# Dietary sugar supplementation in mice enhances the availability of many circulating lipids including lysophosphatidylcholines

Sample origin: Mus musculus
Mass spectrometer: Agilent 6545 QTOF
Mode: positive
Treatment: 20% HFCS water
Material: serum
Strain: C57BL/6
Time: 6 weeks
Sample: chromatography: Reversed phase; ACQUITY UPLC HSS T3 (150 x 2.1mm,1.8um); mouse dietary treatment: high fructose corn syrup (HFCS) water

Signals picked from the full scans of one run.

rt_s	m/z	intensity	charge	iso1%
678	340.4	7.4e2	-	-
679	992.7	1.2e3	-	-
679	505.4	1.9e3	1	26
680	505.9	1.3e3	-	-
680	993.8	7.5e2	1	38
680	792.8	5.3e2	-	-
680	748.8	4.4e2	-	-
681	858.7	4.1e2	-	-
681	214.9	3.5e2	-	-
681	904.7	3.5e2	-	-
682	660.8	5.7e2	-	-
683	681.5	3.9e2	-	-
683	616.0	3.7e2	-	-
684	440.5	7.1e2	-	-
684	892.5	3.8e2	-	-
684	336.3	9.0e2	-	-
684	412.9	3.5e2	-	-
685	792.8	5.5e2	-	-
685	748.8	4.0e2	-	-
686	483.9	7.9e2	-	-
686	571.9	3.8e2	-	-
687	948.7	1.8e3	1	60
688	483.4	1.6e3	1	31
688	748.8	4.4e2	-	-
689	682.8	4.1e2	-	-
689	440.5	1.0e3	1	43
689	456.8	4.0e2	-	-
690	632.8	3.6e2	-	-
690	308.3	3.3e2	-	-
691	880.7	3.3e2	-	-
692	439.3	4.4e2	-	-
692	816.6	3.3e2	-	-
692	858.7	3.9e2	-	-
693	456.4	6.2e2	-	-
693	526.4	1.9e3	1	37
693	440.5	1.0e3	-	-
693	540.5	7.8e2	-	-
693	461.3	3.8e2	-	-
694	904.7	2.0e3	1	46
694	461.4	8.3e2	-	-
694	461.9	5.6e2	-	-
694	760.5	4.2e2	-	-
694	704.5	3.9e2	-	-
695	459.4	6.0e2	-	-
695	429.2	5.2e2	-	-
695	848.5	4.1e2	-	-
696	458.4	1.9e3	-	-
697	391.3	1.9e3	1	26
697	528.4	3.4e2	-	-
697	236.9	3.5e2	-	-
698	492.4	8.3e2	1	43
698	836.8	4.3e2	-	-
699	792.8	5.3e2	-	-
699	412.9	3.5e2	-	-
700	440.5	5.7e2	-	-
700	615.5	4.7e2	-	-
701	860.7	2.1e3	1	50
702	716.4	3.7e2	-	-
702	440.5	4.8e2	-	-
702	660.5	3.6e2	-	-
704	324.3	5.3e2	-	-
707	792.8	5.7e2	-	-
710	472.4	9.1e2	-	-
711	816.6	1.7e3	1	49
711	409.3	9.7e2	-	-
711	388.3	7.7e2	-	-
711	536.4	6.6e2	-	-
711	473.4	5.1e2	-	-
711	549.4	3.9e2	-	-
712	259.2	9.7e2	-	-
712	760.5	5.0e2	-	-
712	537.4	3.9e2	-	-
713	748.8	4.0e2	-	-
714	336.3	1.0e3	-	-
715	904.7	3.3e2	-	-
716	792.8	5.3e2	-	-
717	660.8	5.8e2	-	-
718	880.7	3.7e2	-	-
719	772.6	2.2e3	1	47
720	528.4	4.4e2	-	-
720	549.4	3.6e2	-	-
721	724.6	3.9e2	-	-
721	892.5	3.7e2	-	-
722	593.4	3.9e2	-	-
722	723.6	7.0e2	-	-
723	792.8	4.8e2	-	-
723	456.8	3.9e2	-	-
723	550.9	4.5e2	-	-
724	582.4	5.9e2	-	-
727	474.4	9.1e2	-	-
728	660.8	6.0e2	-	-
729	728.6	1.8e3	1	49
730	325.3	3.7e2	-	-
730	858.7	3.7e2	-	-
730	550.9	3.5e2	-	-
732	1094.6	6.3e2	-	-
732	458.4	1.1e3	-	-
732	1094.8	7.7e2	-	-
732	660.5	3.5e2	-	-
734	286.9	3.4e2	-	-
736	1095.0	8.9e2	-	-
736	792.8	4.0e2	-	-
736	748.7	3.5e2	-	-
737	684.6	1.8e3	1	41
737	1095.4	6.5e2	-	-
738	283.3	9.4e2	-	-
738	434.8	3.7e2	-	-
738	576.2	3.3e2	-	-
738	638.8	8.2e2	-	-
739	473.2	8.6e2	-	-
739	1095.2	7.8e2	-	-
740	711.4	1.7e3	-	-
740	679.4	8.9e2	-	-
741	1094.7	8.2e2	-	-
741	682.8	4.6e2	-	-
741	680.4	7.3e2	-	-
741	841.2	3.5e2	-	-
741	712.4	3.3e2	-	-
742	902.6	6.3e2	-	-
742	565.2	4.8e2	-	-
742	1279.6	3.9e2	-	-
743	750.5	7.2e2	1	42
743	1241.6	5.3e2	1	58
743	1258.6	7.6e2	1	60
746	716.4	3.7e2	-	-
747	640.5	1.6e3	1	36
747	290.3	6.1e2	-	-
748	660.5	3.4e2	-	-
750	616.5	3.9e2	-	-
750	456.8	3.8e2	-	-
750	654.8	3.7e2	-	-
751	716.4	3.3e2	-	-
751	733.6	3.5e2	-	-
754	542.4	3.6e2	-	-
756	836.8	3.5e2	-	-
757	597.5	4.0e2	-	-
758	385.2	1.2e3	-	-
759	596.5	1.1e3	-	-
759	430.4	3.9e2	-	-
759	712.5	5.2e2	-	-
760	642.4	7.5e2	-	-
760	280.3	1.4e3	-	-
760	673.5	6.1e2	-	-
760	302.2	5.8e2	-	-
760	695.5	5.4e2	-	-
760	356.4	3.8e2	-	-
761	1095.0	7.9e2	-	-
761	669.4	3.7e2	-	-
761	256.3	1.9e3	1	22
761	645.6	1.6e3	1	35
761	202.9	1.2e3	-	-
761	593.6	8.3e2	-	-
761	623.6	7.6e2	1	55
761	1095.2	7.3e2	-	-
761	792.8	6.6e2	-	-
761	836.8	5.2e2	-	-
761	615.6	4.8e2	-	-
761	1095.4	4.6e2	-	-
761	266.2	4.6e2	-	-
761	456.8	4.6e2	-	-
762	435.3	1.5e3	1	36
762	421.3	6.8e2	-	-
762	350.3	5.2e2	-	-
762	748.8	3.9e2	-	-
762	265.3	3.3e2	-	-
762	408.3	9.2e2	-	-
762	457.3	7.5e2	-	-
762	214.9	5.8e2	-	-
762	550.9	3.7e2	-	-
763	307.3	8.5e2	-	-
763	968.8	4.0e2	-	-
763	281.3	3.8e2	-	-
763	594.8	1.3e3	-	-
763	276.3	6.9e2	-	-
763	434.8	5.7e2	-	-
763	632.8	4.4e2	-	-
764	329.2	8.1e2	-	-
764	412.9	5.9e2	-	-
764	323.3	4.7e2	-	-
764	610.8	4.0e2	-	-
764	236.9	7.8e2	-	-
764	284.3	1.3e3	-	-
764	671.6	7.6e2	-	-
764	641.6	5.0e2	-	-
764	383.3	4.4e2	-	-
765	304.9	3.8e2	-	-
765	716.4	3.6e2	-	-
765	257.2	3.4e2	-	-
765	649.7	1.4e3	1	61
766	376.3	2.0e3	1	26
766	748.8	3.6e2	-	-
766	654.8	3.5e2	-	-
767	528.4	5.4e2	-	-
767	265.3	4.7e2	-	-
767	617.6	4.2e2	-	-
767	242.9	2.0e3	-	-
768	199.2	4.8e2	-	-
768	177.2	4.6e2	-	-
768	286.9	3.6e2	-	-
768	205.2	3.5e2	-	-
769	163.1	6.6e2	-	-
769	552.5	6.5e2	-	-
769	209.2	4.5e2	-	-
769	191.2	4.4e2	-	-
769	537.4	3.5e2	-	-
769	195.2	3.5e2	-	-
769	268.3	2.3e3	1	23
769	237.2	5.1e2	-	-
769	181.2	4.9e2	-	-
769	223.2	4.1e2	-	-
769	422.3	3.5e2	-	-
770	153.1	8.8e2	-	-
770	296.3	1.7e3	1	25
770	167.1	4.9e2	-	-
771	536.4	8.5e2	-	-
771	255.3	6.7e2	-	-
771	514.3	6.2e2	-	-
771	290.3	1.0e3	-	-
773	880.7	3.8e2	-	-
775	572.4	5.5e2	-	-
776	660.8	5.9e2	-	-
776	451.4	4.3e2	-	-
776	411.4	4.3e2	-	-
776	792.8	3.7e2	-	-
776	456.8	3.6e2	-	-
777	236.9	3.6e2	-	-
777	462.8	1.0e3	-	-
778	760.5	4.0e2	-	-
778	484.4	3.8e2	-	-
779	848.5	3.8e2	-	-
784	836.8	3.8e2	-	-
785	704.3	4.6e2	-	-
785	729.2	3.3e2	-	-
786	702.2	9.1e2	1	69
787	792.8	3.9e2	-	-
791	240.2	9.7e2	-	-
791	322.3	9.1e2	-	-
792	698.7	1.4e3	1	38
792	212.2	9.2e2	-	-
792	198.2	8.1e2	-	-
792	184.2	7.7e2	-	-
793	254.2	9.3e2	-	-
793	170.2	7.9e2	-	-
793	303.3	7.9e2	-	-
793	156.1	7.1e2	-	-
793	268.3	7.0e2	-	-
793	619.6	1.8e3	1	47
793	382.4	7.7e2	-	-
793	796.6	3.6e2	-	-
793	892.5	3.5e2	-	-
794	226.2	1.1e3	-	-
794	376.3	1.1e3	1	34
794	286.9	4.9e2	-	-
794	660.5	3.5e2	-	-
794	296.3	4.9e2	-	-
796	792.8	3.5e2	-	-
797	528.4	4.0e2	-	-
797	683.5	3.9e2	-	-
797	727.5	3.5e2	-	-
798	712.5	2.2e3	1	55
798	625.4	1.0e3	-	-
799	726.5	7.5e2	-	-
799	669.4	6.2e2	-	-
799	626.4	5.0e2	-	-
800	804.5	4.7e2	-	-
801	752.6	4.2e2	-	-
803	318.3	4.0e2	-	-
807	442.3	7.8e2	-	-
807	420.3	6.9e2	-	-
808	484.4	3.8e2	-	-
809	456.8	3.3e2	-	-
810	224.9	4.4e2	-	-
811	892.5	4.0e2	-	-
815	419.3	2.2e3	-	-
815	520.4	1.0e3	-	-
815	507.4	9.0e2	-	-
815	457.3	5.6e2	-	-
815	660.7	5.1e2	-	-
815	463.4	3.7e2	-	-
815	848.5	3.7e2	-	-
815	682.8	3.6e2	-	-
816	704.5	3.3e2	-	-
820	304.3	4.4e2	-	-
821	751.6	5.8e2	1	45
823	484.4	3.5e2	-	-
823	482.5	3.4e2	-	-
823	1372.8	9.0e2	1	70
824	1394.8	1.3e3	1	62
824	719.9	4.2e2	-	-
824	374.9	4.8e2	-	-
824	848.5	4.0e2	-	-
824	892.5	3.3e2	-	-
825	579.5	1.3e3	1	32
825	423.3	5.2e2	-	-
826	510.5	3.7e2	-	-
827	326.3	3.6e2	-	-
827	682.8	3.9e2	-	-
828	482.5	5.5e2	-	-
828	760.5	3.9e2	-	-
830	445.4	4.5e2	-	-
830	704.5	4.0e2	-	-
831	528.4	3.5e2	-	-
832	456.8	3.4e2	-	-
832	352.4	6.6e2	-	-
832	760.5	3.4e2	-	-
835	660.7	4.5e2	-	-
835	286.9	3.8e2	-	-
837	778.5	3.9e2	-	-
837	660.5	3.6e2	-	-
839	616.5	4.0e2	-	-
840	828.6	4.9e2	-	-
840	224.9	4.7e2	-	-
840	339.3	4.4e2	-	-
841	264.9	1.1e3	-	-
841	434.8	3.8e2	-	-
841	374.9	3.3e2	-	-
842	304.3	6.0e2	-	-
843	484.4	3.4e2	-	-
844	456.8	3.4e2	-	-
845	848.5	3.8e2	-	-
845	716.4	3.4e2	-	-
847	366.4	4.6e2	-	-
849	675.5	1.1e3	1	47
849	760.5	4.0e2	-	-
849	506.4	3.3e2	-	-
851	806.5	2.0e3	1	14
851	842.6	6.1e2	1	67
851	441.3	3.4e2	-	-
851	828.6	2.0e3	1	55
851	807.5	1.0e3	1	35
852	219.2	1.7e3	-	-
852	344.3	1.3e3	1	26
852	892.5	4.4e2	-	-
852	284.3	4.1e2	-	-
852	304.3	3.6e2	-	-
853	283.3	9.0e2	-	-
853	224.9	3.7e2	-	-
855	878.6	5.2e2	1	61
856	660.5	3.7e2	-	-
857	804.6	8.7e2	1	59
859	528.4	4.4e2	-	-
860	779.5	4.7e2	-	-
862	778.5	9.7e2	-	-
862	484.4	3.8e2	-	-
865	775.6	6.4e2	1	54
865	670.5	3.3e2	-	-
866	723.5	1.2e3	1	38
866	682.8	3.3e2	-	-
867	760.5	4.2e2	-	-
870	805.6	9.1e2	-	-
870	224.9	3.7e2	-	-
871	660.8	3.8e2	-	-
871	425.3	3.6e2	-	-
871	286.9	4.1e2	-	-
873	751.6	8.2e2	1	58
876	826.5	1.0e3	1	61
876	284.3	4.5e2	-	-
877	616.8	3.5e2	-	-
878	803.2	3.8e2	-	-
879	824.6	3.9e2	-	-
879	776.2	7.1e2	1	69
881	616.8	3.9e2	-	-
882	805.6	2.3e3	-	-
882	554.4	6.1e2	-	-
882	520.4	5.2e2	-	-
883	704.5	3.7e2	-	-
883	484.4	3.7e2	-	-
883	191.1	4.1e2	-	-
884	606.5	1.5e3	-	-
884	519.4	1.1e3	-	-
884	620.5	6.6e2	1	49
885	541.4	1.2e3	1	35
885	754.5	5.3e2	1	49
885	727.6	3.3e2	-	-
885	607.5	6.1e2	-	-
886	599.5	1.6e3	1	44
886	903.5	6.8e2	1	53
886	1079.5	3.6e2	-	-
886	876.6	1.5e3	1	63
886	859.5	9.7e2	1	51
887	881.5	1.7e3	1	48
887	716.4	3.4e2	-	-
888	702.7	5.5e2	-	-
888	318.3	5.3e2	-	-
888	638.4	1.6e3	-	-
888	283.3	7.7e2	-	-
888	551.3	6.2e2	-	-
888	568.4	4.2e2	-	-
889	621.6	9.7e2	-	-
889	284.3	3.8e2	-	-
889	652.4	1.2e3	1	41
889	701.7	1.0e3	-	-
890	362.3	1.4e3	-	-
890	639.4	8.5e2	-	-
890	349.3	4.2e2	-	-
890	528.4	3.6e2	-	-
891	388.4	1.5e3	1	27
891	727.7	5.2e2	1	60
891	622.6	5.0e2	-	-
894	224.9	4.1e2	-	-
